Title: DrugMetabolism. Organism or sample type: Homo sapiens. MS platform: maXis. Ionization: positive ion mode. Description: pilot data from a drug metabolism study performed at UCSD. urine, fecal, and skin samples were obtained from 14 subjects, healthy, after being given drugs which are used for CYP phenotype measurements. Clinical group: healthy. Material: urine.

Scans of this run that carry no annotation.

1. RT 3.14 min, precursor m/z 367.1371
m/z = 123.1205 160.0306 183.0512 191.1028 199.0206 243.0688 365.0715 365.1341 365.2800 367.1377
abundance = 5.9 8.4 6.4 32.8 44.5 5.5 7.3 100.0 7.5 33.3

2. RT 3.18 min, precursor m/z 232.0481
m/z = 170.0704 185.0945 186.0988
abundance = 5.4 100.0 12.1

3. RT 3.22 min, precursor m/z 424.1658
m/z = 95.0829 185.0677 185.0937 186.0994 231.1002 232.1055 250.0647 259.0809 390.1092 422.1053
abundance = 4.7 13.2 46.4 13.0 100.0 20.0 16.3 13.2 4.8 5.3

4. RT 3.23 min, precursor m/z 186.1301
m/z = 99.0604 121.0641 127.0895 135.0184 145.1163 153.0615 163.1138 164.1061 165.1125 181.1256
abundance = 12.4 8.9 27.6 9.8 8.3 11.1 100.0 9.8 9.5 11.4

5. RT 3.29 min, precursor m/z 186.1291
m/z = 75.0200 115.9660 127.0902 136.0608 145.1023 151.9951 163.1123 164.1211 181.1270 186.1297
abundance = 10.7 7.4 13.2 9.9 39.2 7.1 100.0 11.7 48.3 29.8

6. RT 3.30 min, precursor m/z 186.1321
m/z = 75.0188 89.0357 95.0126 107.0461 127.0926 135.0764 143.9966 145.1002 163.1129 181.1235
abundance = 10.3 7.0 4.7 4.3 12.8 3.8 4.5 26.7 100.0 12.8

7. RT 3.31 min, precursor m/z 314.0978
m/z = 147.0506 149.0569 227.1436 253.1434 266.0869 281.1087 291.0259 297.0790 312.2204 314.0967
abundance = 3.5 100.0 3.7 5.6 4.8 3.6 4.5 4.0 7.2 88.4

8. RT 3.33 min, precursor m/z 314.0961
m/z = 85.0243 149.0567 166.0333 255.1680 256.1229 256.1549 281.1157 287.1392 297.1261 314.0952
abundance = 5.1 60.9 5.6 6.8 4.0 2.7 3.4 3.4 3.9 100.0

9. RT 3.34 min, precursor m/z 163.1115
m/z = 79.0194 83.0837 105.0273 128.0425 131.0515 137.0536 142.0599 149.0604 151.0688 158.0025
abundance = 40.0 41.3 76.0 60.0 40.0 78.7 53.3 100.0 56.0 40.0

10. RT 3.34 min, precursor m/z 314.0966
m/z = 76.9990 85.0238 105.0288 149.0579 150.0634 171.1367 255.1633 256.1549 264.0623 314.0966
abundance = 3.1 6.3 5.6 87.9 4.0 4.0 10.4 3.8 3.3 100.0

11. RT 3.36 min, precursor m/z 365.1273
m/z = 120.9795 163.1524 167.0752 243.1051 269.1471 286.1520 287.1546 336.9108 347.1591 350.1541
abundance = 21.3 44.7 30.9 23.4 31.9 100.0 24.5 21.3 27.7 26.6

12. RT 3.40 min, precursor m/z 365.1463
m/z = 109.0997 184.0639 198.0455 260.9632 274.9268 295.1018 305.1689 363.1798
abundance = 52.8 50.0 100.0 55.6 75.0 83.3 91.7 66.7

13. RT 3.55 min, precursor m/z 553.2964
m/z = 236.9947 271.0816 331.1819 346.0500 392.2779 509.3057 509.7923 514.4783 551.3459 553.2894
abundance = 7.7 8.7 9.4 10.3 9.7 8.1 9.4 11.9 9.7 100.0

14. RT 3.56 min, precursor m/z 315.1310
m/z = 105.0294 119.9935 149.0573 150.0633 152.0442 219.0598 266.9187 269.9493 271.9151 293.0309
abundance = 6.5 6.2 100.0 21.3 3.7 4.4 4.1 4.1 4.6 3.9

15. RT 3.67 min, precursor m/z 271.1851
m/z = 143.9760 223.0163 238.1362 240.9893 266.9959 271.1870
abundance = 4.8 5.6 10.4 8.8 5.1 100.0

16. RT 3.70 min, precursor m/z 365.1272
m/z = 83.0195 177.0311 200.9852 218.9765 243.0887 280.0445 283.0031 306.1739 317.1310 318.9915
abundance = 68.1 81.8 54.5 61.3 54.5 52.3 61.3 59.1 100.0 59.1

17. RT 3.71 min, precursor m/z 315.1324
m/z = 105.0306 116.9960 149.0567 150.0605 230.8764 248.8815 254.9641 272.0255 279.0454 290.8683
abundance = 13.5 5.6 100.0 22.3 4.0 4.5 6.5 3.8 3.6 4.9

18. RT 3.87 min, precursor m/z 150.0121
m/z = 106.0322 113.9585 150.0097
abundance = 82.2 100.0 92.9

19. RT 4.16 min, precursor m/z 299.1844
m/z = 156.9739 186.0758 199.0951 236.7832 239.0527 239.9008 242.8690 249.9798 281.2577 299.1838
abundance = 5.4 6.6 7.8 8.7 8.1 6.0 5.7 11.4 6.6 100.0

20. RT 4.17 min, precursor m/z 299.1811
m/z = 139.1099 174.1013 185.0024 203.0228 232.9804 241.1502 242.0515 256.8506 280.9462 299.1819
abundance = 5.4 5.4 4.7 4.1 3.1 4.3 4.8 3.3 5.8 100.0

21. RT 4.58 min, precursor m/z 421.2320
m/z = 107.0805 111.1123 154.9969 255.0776 258.9801 295.1193 298.9185 320.8761 419.1952 421.2360
abundance = 8.4 12.5 7.5 8.1 6.5 10.6 7.5 6.5 7.2 100.0

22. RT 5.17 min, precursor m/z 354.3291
m/z = 103.0499 131.0874 313.2678 313.2928 322.3091 331.3027 332.3078 338.3379 349.3136 354.3255
abundance = 12.1 16.2 12.7 23.0 11.5 100.0 11.5 11.8 26.5 38.1

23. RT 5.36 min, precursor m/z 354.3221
m/z = 76.9981 131.0872 313.2939 328.3472 330.8802 331.3016 332.3054 333.3077 349.3164 354.3218
abundance = 7.1 16.5 23.3 7.8 8.2 100.0 21.8 9.8 11.6 27.2

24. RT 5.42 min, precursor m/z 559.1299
m/z = 81.0648 83.0158 223.0556 223.9897 224.0635 225.0700 226.0620 355.0737 373.0964 559.1325
abundance = 3.5 3.4 3.2 3.2 4.8 3.4 4.2 4.1 12.6 100.0

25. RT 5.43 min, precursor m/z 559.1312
m/z = 208.0326 223.0628 224.0591 301.0605 355.0525 356.0733 357.0692 358.0669 373.1024 559.1327
abundance = 2.7 5.1 2.0 3.4 2.4 4.9 6.6 1.8 6.0 100.0

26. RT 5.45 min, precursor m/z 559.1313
m/z = 176.0653 225.0575 268.9957 301.0547 301.2120 357.0645 373.0883 374.1013 557.5865 559.1317
abundance = 4.5 7.4 5.9 5.4 6.5 8.9 6.6 7.4 5.4 100.0

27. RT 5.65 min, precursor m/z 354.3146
m/z = 125.1289 150.1045 266.2228 266.8787 313.2931 331.2983 332.3049 333.3058 349.3159 354.3197
abundance = 11.9 12.9 9.9 9.2 60.2 100.0 18.4 14.3 46.3 93.9

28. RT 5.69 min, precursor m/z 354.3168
m/z = 75.0210 77.0000 117.0731 313.2645 313.2921 331.3011 332.3082 333.3054 333.8343 354.3192
abundance = 11.1 9.9 11.8 13.1 31.5 100.0 39.8 11.8 9.9 67.2

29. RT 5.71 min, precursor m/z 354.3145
m/z = 95.0115 111.1203 117.0705 127.0864 145.0095 147.0806 313.2920 331.3038 332.3071 354.3184
abundance = 8.1 8.8 8.5 8.3 9.6 10.7 29.1 100.0 7.7 26.3

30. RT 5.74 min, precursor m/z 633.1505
m/z = 224.0645 225.0460 287.0093 299.0620 357.0689 371.1046 373.1006 374.0998 447.1250 633.1494
abundance = 4.3 5.2 3.8 4.4 12.0 13.5 14.7 7.9 5.0 100.0

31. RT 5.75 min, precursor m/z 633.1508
m/z = 223.0612 297.0811 357.0716 359.0357 371.1028 372.1050 373.0963 374.1001 448.1142 633.1501
abundance = 4.9 3.8 7.9 3.7 9.0 7.7 8.6 4.7 3.3 100.0

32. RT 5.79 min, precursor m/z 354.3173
m/z = 99.0612 295.2802 313.2943 314.3032 315.2924 331.3013 332.2993 333.3007 349.3225 354.3196
abundance = 13.7 14.8 27.4 8.6 11.0 100.0 14.0 7.8 10.2 30.6

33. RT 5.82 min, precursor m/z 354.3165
m/z = 75.0251 76.9995 117.0678 135.0810 313.2971 314.2985 331.3025 332.3062 350.3048 352.2313
abundance = 13.0 16.8 15.2 13.3 42.2 23.5 100.0 54.9 14.6 16.5

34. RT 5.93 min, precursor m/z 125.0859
m/z = 83.0543 115.9597 116.9692 117.9704
abundance = 16.3 100.0 38.0 14.0

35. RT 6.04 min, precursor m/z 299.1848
m/z = 83.0778 132.8263 177.9932 239.1519 251.9113 253.0446 253.1698 253.1922 279.1949 299.1841
abundance = 8.3 14.7 7.0 7.7 22.1 6.4 6.1 8.3 7.0 100.0

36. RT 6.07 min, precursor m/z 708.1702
m/z = 225.0592 299.0856 357.0661 358.0703 372.1004 373.1007 374.1066 432.0830 448.1202 708.1708
abundance = 8.3 4.7 6.8 6.7 6.8 11.4 5.1 7.0 7.6 100.0

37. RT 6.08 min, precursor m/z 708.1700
m/z = 225.0683 299.0637 337.1034 356.0689 357.0646 359.0680 373.1073 374.1020 432.0874 708.1702
abundance = 5.8 6.1 5.7 5.5 7.2 11.5 7.8 9.9 6.0 100.0

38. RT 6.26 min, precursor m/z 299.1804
m/z = 99.0774 133.0828 171.0954 243.1936 249.0347 253.1800 254.2364 256.9182 282.2770 299.1832
abundance = 9.1 7.4 11.1 7.4 9.1 7.4 7.1 7.7 8.1 100.0

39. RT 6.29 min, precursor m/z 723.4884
m/z = 439.1986 495.2776 551.3332 552.3285 607.3943 608.3893 663.4492 664.4595 665.4623 685.4348
abundance = 33.2 18.2 32.6 15.7 64.0 38.5 100.0 46.4 17.6 45.8

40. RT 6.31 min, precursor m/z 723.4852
m/z = 495.2679 496.2747 551.3280 552.3271 607.3917 608.3931 663.4554 664.4603 665.4565 685.4368
abundance = 14.9 9.0 20.7 9.8 40.5 17.7 100.0 42.8 10.8 43.0

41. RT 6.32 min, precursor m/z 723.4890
m/z = 439.1987 495.2655 551.3289 552.3356 607.3925 608.3979 663.4534 664.4562 685.4362 686.4390
abundance = 10.1 14.1 28.8 12.1 31.2 10.4 100.0 45.0 24.9 12.6

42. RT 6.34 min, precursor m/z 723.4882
m/z = 495.2667 551.3317 552.3329 607.3929 608.3941 663.4542 664.4576 665.4552 685.4365 686.4399
abundance = 16.9 19.3 7.7 25.7 11.2 100.0 47.8 9.1 27.5 9.3

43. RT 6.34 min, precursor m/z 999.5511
m/z = 285.0092 321.0100 337.1023 338.1074 685.4354 686.4297 686.4731 729.9586 800.7365 877.9432
abundance = 3.7 3.7 100.0 34.5 18.3 4.9 4.0 4.6 3.8 4.9

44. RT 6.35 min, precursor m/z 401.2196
m/z = 352.6823 353.1732 353.6772 354.1785 357.9925 360.1983 378.0061 389.7129 390.2128 399.3105
abundance = 100.0 17.3 31.9 15.1 11.8 12.8 13.7 15.5 12.8 22.8

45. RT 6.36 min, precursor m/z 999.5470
m/z = 192.0497 215.0915 289.0485 337.1037 338.1121 502.8278 685.4310 686.4383 687.4374 973.2574
abundance = 3.2 3.2 3.3 100.0 28.4 2.8 15.2 8.3 3.2 2.9

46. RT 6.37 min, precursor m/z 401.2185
m/z = 352.6765 353.1793 353.6764 354.1756 357.9985 360.1882 360.6949 368.0005 378.0071 399.3052
abundance = 100.0 47.4 69.1 25.3 22.9 25.5 15.1 21.2 45.0 27.5

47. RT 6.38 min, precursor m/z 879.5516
m/z = 213.1077 217.1031 218.1073 219.1109 251.0136 273.1893 307.0868 339.0958 712.8801 795.9499
abundance = 6.5 100.0 16.5 9.3 5.6 10.2 6.7 5.6 6.5 6.0

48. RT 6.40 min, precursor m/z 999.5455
m/z = 117.0862 333.1465 337.1057 338.1081 339.1081 408.7407 685.4363 686.3917 686.4435 997.3659
abundance = 3.2 3.3 100.0 18.1 4.6 3.0 8.5 3.5 16.6 3.6

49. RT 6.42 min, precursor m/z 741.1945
m/z = 239.0954 299.0621 300.0618 359.0314 415.0347 429.0909 430.0927 503.1087 504.1068 505.1080
abundance = 28.1 100.0 30.7 25.6 31.9 39.3 25.8 62.4 24.9 22.8

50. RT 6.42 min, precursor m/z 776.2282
m/z = 223.0635 299.0623 355.0727 356.0684 359.0272 371.1035 372.1029 373.0920 429.0903 445.1191
abundance = 25.1 30.0 54.4 20.2 17.2 100.0 26.0 15.1 30.3 22.5

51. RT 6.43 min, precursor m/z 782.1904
m/z = 124.0840 300.0777 355.0758 356.0699 357.0679 371.1025 372.1005 373.1029 448.1205 782.1886
abundance = 23.7 15.2 23.4 16.2 17.9 22.7 16.7 25.6 17.9 100.0

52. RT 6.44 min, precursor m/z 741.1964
m/z = 239.0945 299.0612 300.0636 355.0723 359.0308 415.0392 429.0911 430.0867 503.1086 504.1088
abundance = 26.1 100.0 27.9 25.8 23.7 21.3 45.5 18.4 53.4 25.4

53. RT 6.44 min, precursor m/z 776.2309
m/z = 223.0652 225.0452 299.0605 355.0700 359.0281 371.1034 372.1026 373.0924 445.1195 447.1172
abundance = 31.5 18.5 44.6 73.3 22.0 100.0 49.3 19.7 38.4 19.5

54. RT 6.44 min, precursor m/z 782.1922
m/z = 281.0543 298.0873 299.0638 301.0546 356.0697 371.1016 372.1047 373.0998 447.1164 782.1968
abundance = 23.7 24.1 23.2 36.8 33.8 50.0 25.9 40.8 45.2 100.0

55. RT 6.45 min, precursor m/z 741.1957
m/z = 281.0525 299.0599 300.0661 301.0569 355.0736 429.0901 430.0928 503.1074 504.1104 505.1041
abundance = 21.6 100.0 27.7 20.0 20.3 39.0 25.7 58.1 44.6 24.1

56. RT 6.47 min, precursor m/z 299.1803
m/z = 81.0637 95.0422 148.0687 166.0726 188.0863 194.1481 217.8720 235.8930 253.1461 299.1820
abundance = 9.4 7.2 9.1 9.4 8.1 8.4 6.9 6.6 8.8 100.0

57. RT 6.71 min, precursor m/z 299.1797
m/z = 137.9614 170.1190 177.1146 215.1018 245.1193 253.9150 254.1871 280.1501 283.1729 299.1838
abundance = 7.3 8.6 12.8 9.2 10.7 8.0 10.4 8.6 11.0 100.0

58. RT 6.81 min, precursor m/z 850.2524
m/z = 223.0629 299.0604 355.0704 357.0685 359.0264 371.1009 372.1031 429.0916 445.1215 446.1158
abundance = 18.9 39.9 100.0 20.4 19.2 90.2 35.7 33.2 23.2 27.7

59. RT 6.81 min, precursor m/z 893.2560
m/z = 223.0613 299.0635 355.0730 356.0684 357.0524 359.0277 371.1025 429.0858 445.1147 503.1124
abundance = 24.9 40.0 100.0 25.1 13.8 32.7 47.8 24.0 22.2 21.1

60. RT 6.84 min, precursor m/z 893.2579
m/z = 239.0947 297.0830 299.0621 355.0695 356.0697 371.1037 372.1012 429.0867 445.1208 446.1241
abundance = 15.7 17.0 38.3 100.0 34.4 58.6 43.5 37.1 44.5 15.4
